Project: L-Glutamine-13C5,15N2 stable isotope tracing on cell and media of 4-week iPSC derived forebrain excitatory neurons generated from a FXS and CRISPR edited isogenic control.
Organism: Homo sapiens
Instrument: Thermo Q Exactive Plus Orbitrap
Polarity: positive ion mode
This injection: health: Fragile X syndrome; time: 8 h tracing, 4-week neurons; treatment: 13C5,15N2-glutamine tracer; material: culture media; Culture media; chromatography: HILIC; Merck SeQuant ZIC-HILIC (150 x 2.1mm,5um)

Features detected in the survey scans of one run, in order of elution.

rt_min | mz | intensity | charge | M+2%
5.81 | 93.045 | 1.0e5 | - | -
5.81 | 161.092 | 8.5e4 | - | -
5.81 | 189.087 | 7.7e4 | - | -
5.84 | 472.176 | 3.8e5 | - | -
5.84 | 298.154 | 2.3e5 | - | -
5.84 | 482.196 | 2.2e5 | - | -
5.84 | 196.098 | 1.7e5 | - | -
5.84 | 103.087 | 1.6e5 | - | -
5.84 | 543.151 | 1.4e5 | - | -
5.84 | 137.107 | 1.2e5 | - | -
5.84 | 220.119 | 9.6e4 | - | -
5.84 | 198.128 | 7.1e4 | - | -
5.86 | 283.070 | 9.3e5 | 1 | -
5.86 | 121.040 | 2.3e5 | - | -
5.86 | 299.044 | 2.2e5 | - | -
5.86 | 168.066 | 2.0e5 | - | -
5.86 | 135.092 | 1.4e5 | - | -
5.86 | 166.108 | 1.2e5 | - | -
5.86 | 494.158 | 1.1e5 | - | -
5.86 | 133.076 | 1.0e5 | - | -
5.86 | 186.113 | 7.8e4 | - | -
5.86 | 215.094 | 6.6e4 | - | -
5.86 | 270.218 | 5.1e4 | - | -
5.86 | 200.237 | 5.1e4 | - | -
5.88 | 125.071 | 1.0e6 | - | -
5.88 | 143.082 | 4.5e5 | - | -
5.88 | 138.055 | 3.0e5 | - | -
5.88 | 137.071 | 1.6e5 | - | -
5.88 | 168.113 | 1.6e5 | - | -
5.88 | 131.082 | 1.4e5 | - | -
5.88 | 193.109 | 1.4e5 | - | -
5.88 | 165.113 | 1.3e5 | - | -
5.88 | 175.108 | 1.2e5 | - | -
5.88 | 106.053 | 1.1e5 | - | -
5.88 | 249.061 | 1.1e5 | - | -
5.88 | 165.102 | 8.7e4 | - | -
5.88 | 147.055 | 8.1e4 | - | -
5.88 | 222.098 | 6.6e4 | - | -
5.91 | 145.097 | 5.0e5 | - | -
5.91 | 109.076 | 4.4e5 | - | -
5.91 | 141.102 | 3.0e5 | - | -
5.91 | 163.108 | 2.7e5 | - | -
5.91 | 166.098 | 2.6e5 | - | -
5.91 | 323.062 | 1.6e5 | - | -
5.91 | 251.070 | 1.4e5 | - | -
5.91 | 131.061 | 1.1e5 | - | -
5.91 | 504.174 | 8.5e4 | - | -
5.91 | 156.102 | 8.1e4 | - | -
5.91 | 209.139 | 8.1e4 | - | -
5.91 | 184.072 | 8.0e4 | - | -
5.91 | 252.048 | 7.3e4 | - | -
5.91 | 174.113 | 5.8e4 | - | -
5.91 | 247.084 | 5.7e4 | - | -
5.91 | 122.060 | 5.3e4 | - | -
5.93 | 418.112 | 8.4e5 | 1 | -
5.93 | 137.082 | 4.1e5 | - | -
5.93 | 154.990 | 1.3e5 | - | -
5.93 | 153.066 | 1.2e5 | - | -
5.93 | 115.042 | 1.1e5 | - | -
5.93 | 560.470 | 4.7e4 | - | -
5.96 | 244.092 | 2.1e5 | - | -
5.96 | 218.103 | 6.0e4 | - | -
5.98 | 112.051 | 8.0e5 | - | -
5.98 | 140.082 | 7.5e5 | - | -
5.98 | 206.104 | 4.9e5 | - | -
5.98 | 266.074 | 3.8e5 | - | -
5.98 | 134.118 | 3.2e5 | - | -
5.98 | 157.061 | 1.9e5 | - | -
5.98 | 121.076 | 1.7e5 | - | -
5.98 | 440.094 | 1.4e5 | - | -
5.98 | 184.108 | 1.0e5 | - | -
5.98 | 172.170 | 8.8e4 | - | -
5.98 | 212.033 | 8.5e4 | - | -
5.98 | 758.220 | 6.8e4 | - | -
5.98 | 206.067 | 6.3e4 | - | -
5.98 | 237.087 | 6.3e4 | - | -
5.98 | 389.034 | 5.9e4 | - | -
5.98 | 194.093 | 5.3e4 | - | -
5.98 | 398.232 | 4.7e4 | - | -
6.00 | 136.087 | 5.6e5 | - | -
6.00 | 139.087 | 3.2e5 | - | -
6.00 | 141.066 | 3.2e5 | - | -
6.00 | 84.056 | 1.6e5 | - | -
6.00 | 89.071 | 1.5e5 | - | -
6.00 | 282.048 | 9.6e4 | - | -
6.00 | 177.077 | 6.9e4 | - | -
6.00 | 150.128 | 6.9e4 | - | -
6.00 | 196.108 | 6.8e4 | - | -
6.00 | 127.062 | 5.7e4 | - | -
6.00 | 137.065 | 4.5e4 | - | -
6.03 | 113.071 | 9.0e5 | 1 | -
6.03 | 167.154 | 2.5e5 | - | -
6.03 | 72.045 | 1.1e5 | - | -
6.03 | 85.040 | 9.6e4 | - | -
6.03 | 132.066 | 6.9e4 | - | -
6.03 | 171.077 | 5.8e4 | - | -
6.05 | 115.087 | 9.1e5 | - | -
6.05 | 138.066 | 3.3e5 | - | -
6.05 | 126.103 | 1.8e5 | - | -
6.05 | 155.093 | 9.6e4 | - | -
